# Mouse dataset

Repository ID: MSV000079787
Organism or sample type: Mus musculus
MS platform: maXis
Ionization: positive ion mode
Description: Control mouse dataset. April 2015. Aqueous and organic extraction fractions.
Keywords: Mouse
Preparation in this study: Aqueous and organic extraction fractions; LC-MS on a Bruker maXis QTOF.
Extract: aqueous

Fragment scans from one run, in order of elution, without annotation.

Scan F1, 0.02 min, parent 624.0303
#m/e	Relative intensity
393.970	23
455.986	26
475.992	31
477.988	42
540.004	121
558.014	38
622.028	1000
624.033	34

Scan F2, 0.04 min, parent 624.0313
#m/e	Relative intensity
393.970	33
455.986	21
475.993	29
477.986	48
540.004	119
541.009	22
558.014	39
622.029	1000
624.029	24

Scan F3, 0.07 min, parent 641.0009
#m/e	Relative intensity
227.978	395
248.980	427
267.938	403
279.028	564
313.207	403
322.853	436
331.232	476
338.992	516
353.796	379
372.972	460
393.953	387
409.835	500
439.307	564
466.324	452
470.921	508
471.327	500
494.810	524
500.978	468
517.152	436
517.996	791
522.011	492
538.021	411
557.281	419
575.187	419
582.008	1000
602.019	936
603.029	629
637.948	468

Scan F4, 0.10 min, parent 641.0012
#m/e	Relative intensity
136.061	227
228.980	219
296.981	223
299.986	248
373.833	198
381.914	207
385.853	219
404.919	211
409.473	215
432.087	215
519.998	203
521.992	277
523.007	314
523.512	211
530.044	223
538.347	215
539.996	219
562.020	293
569.459	207
582.023	318
583.001	281
601.724	219
602.022	1000
603.025	413
619.972	227
622.030	657
631.517	289
637.956	264

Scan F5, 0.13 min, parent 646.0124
#m/e	Relative intensity
216.916	59
272.827	62
304.964	61
343.222	59
351.878	62
352.891	64
371.950	96
416.872	69
417.945	77
469.273	59
476.961	60
480.749	59
489.516	82
492.144	81
494.832	78
500.257	73
534.323	74
543.930	69
566.917	59
583.493	64
602.017	66
603.038	64
622.026	72
628.704	59
640.713	73
643.724	81
644.007	1000
646.014	108

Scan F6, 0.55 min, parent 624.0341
#m/e	Relative intensity
393.971	25
455.986	27
475.993	24
477.987	50
540.005	114
558.016	41
622.028	1000
624.031	24

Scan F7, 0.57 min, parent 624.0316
#m/e	Relative intensity
331.952	20
393.970	26
475.994	24
477.988	57
540.004	113
558.015	46
622.028	1000
624.035	21

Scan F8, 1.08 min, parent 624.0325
#m/e	Relative intensity
393.970	31
415.972	22
455.987	26
475.992	28
477.988	65
540.005	118
541.007	21
558.016	46
622.028	1000
624.032	28

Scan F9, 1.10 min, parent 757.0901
#m/e	Relative intensity
136.074	157
152.057	40
364.264	43
384.335	50
386.038	42
434.955	42
445.713	54
458.944	53
460.480	44
465.753	42
475.393	38
549.300	43
558.631	51
559.864	54
563.307	47
577.461	44
582.383	62
606.234	40
625.261	63
635.936	44
641.494	41
643.789	54
644.013	1000
645.013	209
648.104	39
668.848	50
705.981	38
738.947	38

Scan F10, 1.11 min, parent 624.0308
#m/e	Relative intensity
393.969	30
455.987	25
475.990	27
477.989	53
540.004	106
558.015	36
622.028	1000
624.031	22

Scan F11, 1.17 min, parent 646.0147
#m/e	Relative intensity
235.125	78
253.143	92
277.044	89
284.974	101
323.229	89
352.936	79
353.014	81
386.104	79
392.986	112
400.084	87
402.420	93
420.745	89
436.359	78
456.058	92
460.963	79
499.541	82
504.249	104
508.091	95
512.078	98
516.456	82
521.002	84
542.952	92
543.248	84
582.451	85
605.078	84
622.029	150
642.780	98
644.006	1000

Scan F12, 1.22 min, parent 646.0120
#m/e	Relative intensity
209.063	71
243.148	62
288.192	69
309.141	78
327.061	80
347.075	62
358.913	91
367.187	74
404.827	63
417.234	62
438.928	65
455.863	62
455.994	65
470.951	62
472.486	72
473.940	74
494.045	119
499.652	75
517.940	63
553.914	65
560.962	65
570.790	89
572.489	87
622.044	98
624.201	68
629.278	66
643.012	65
644.009	1000
